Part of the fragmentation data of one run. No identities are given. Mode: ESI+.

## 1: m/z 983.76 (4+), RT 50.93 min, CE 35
644.4275: 37
758.4814: 55
917.6602: 59
953.9828: 48
1020.6195: 74
1058.3933: 100
1063.7531: 32
1096.3699: 72
1201.5760: 54
1271.9927: 45
1347.1425: 58
1347.9006: 43
1375.5750: 29
1480.6964: 32
1970.5040: 32
1971.5514: 30
1989.0417: 68
1996.5929: 92

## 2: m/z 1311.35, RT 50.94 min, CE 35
809.7953: 54
866.3063: 36
904.6426: 75
1109.3890: 52
1181.4777: 33
1272.0774: 100
1275.0891: 18

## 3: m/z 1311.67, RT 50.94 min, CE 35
361.0768: 13
435.2471: 25
605.8833: 25
758.3923: 100
958.8115: 71
1106.5065: 28
1284.7758: 93

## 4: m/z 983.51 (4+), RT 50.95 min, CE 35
644.3137: 25
758.4050: 36
917.6229: 31
1020.5182: 51
1058.3010: 78
1063.5599: 27
1096.2935: 45
1283.3179: 40
1347.2865: 75
1375.7024: 47
1480.8307: 33
1912.7463: 29
1921.1403: 53
1956.7123: 81
1987.4901: 41
1988.6830: 100
1993.3792: 32
1994.3622: 61

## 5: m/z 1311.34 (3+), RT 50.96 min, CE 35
1835.6583: 4
1923.7064: 4
1927.7045: 3
1944.7789: 6
1945.4703: 5
1946.6254: 14
1961.4211: 4
1968.3182: 8
1969.2018: 5
1974.2169: 15
1977.5554: 7
1984.8137: 10
1987.7312: 36
1989.6168: 7
1993.5281: 29
1995.7683: 100
1996.5022: 5
1998.5741: 4

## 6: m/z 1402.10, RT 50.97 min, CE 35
869.3490: 100
1169.5153: 14
1297.0541: 31
1383.4688: 93

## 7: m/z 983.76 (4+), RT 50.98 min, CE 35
758.5638: 5
1020.6182: 9
1058.1003: 6
1058.7115: 12
1375.9518: 9
1644.1023: 4
1858.1710: 5
1898.0358: 19
1920.2748: 5
1936.5402: 8
1976.4344: 16
1978.4246: 13
1979.3951: 5
1985.5764: 100
1986.7238: 12
1992.6111: 19
1994.8005: 60
1997.0226: 29

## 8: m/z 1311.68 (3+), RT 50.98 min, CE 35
1855.7438: 19
1930.1449: 13
1940.3173: 7
1949.9142: 100
1953.7413: 16
1956.3679: 17
1961.9637: 5
1964.5697: 15
1967.4548: 21
1971.1595: 78
1973.7035: 6
1974.9027: 36
1978.9597: 9
1985.7643: 68
1987.7728: 27
1989.0344: 6
1990.7761: 6
1993.9563: 8

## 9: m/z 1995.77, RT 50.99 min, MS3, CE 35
1894.2258: 13
1903.3884: 23
1910.3647: 25
1912.5923: 23
1921.1538: 24
1924.3132: 33
1926.5872: 24
1930.1880: 15
1937.5369: 100
1942.9500: 65
1950.8569: 16
1958.9036: 19
1967.8374: 18
1971.7083: 86
1978.2173: 12
1979.1826: 17
1987.1135: 19
1989.9773: 30

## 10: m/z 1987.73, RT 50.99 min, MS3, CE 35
1861.6182: 22
1875.6763: 20
1905.2336: 20
1909.9519: 24
1922.7031: 13
1925.8972: 27
1935.4097: 100
1938.7561: 26
1949.5227: 34
1955.8469: 41
1960.9250: 58
1964.0232: 19
1966.2952: 48
1967.8721: 12
1971.7532: 50
1975.8245: 56
1982.1067: 31
1983.7717: 71

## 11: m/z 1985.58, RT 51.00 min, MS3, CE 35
1890.7739: 11
1917.7209: 14
1924.7029: 100
1925.7632: 42
1932.5645: 19
1939.6062: 13
1945.9241: 16
1948.4199: 57
1953.5615: 11
1954.7092: 44
1959.0447: 17
1963.0110: 100
1964.0491: 15
1967.5264: 46
1969.3093: 24
1972.9263: 23
1980.0759: 64
1983.4292: 12

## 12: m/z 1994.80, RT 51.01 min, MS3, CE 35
1813.3892: 12
1842.1545: 8
1899.7390: 10
1922.4358: 17
1928.6326: 20
1931.6316: 17
1946.8940: 17
1951.9858: 49
1954.0925: 23
1955.3953: 100
1958.9812: 15
1961.1880: 18
1968.6436: 86
1980.2151: 15
1983.7390: 32
1986.0181: 39
1989.3574: 8
1990.8928: 15

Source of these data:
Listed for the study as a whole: food metagenome, blank sample
Acquired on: LTQ-FT (Thermo Fisher Scientific)
This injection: organism: food metagenome; food: Liquid milk
Title: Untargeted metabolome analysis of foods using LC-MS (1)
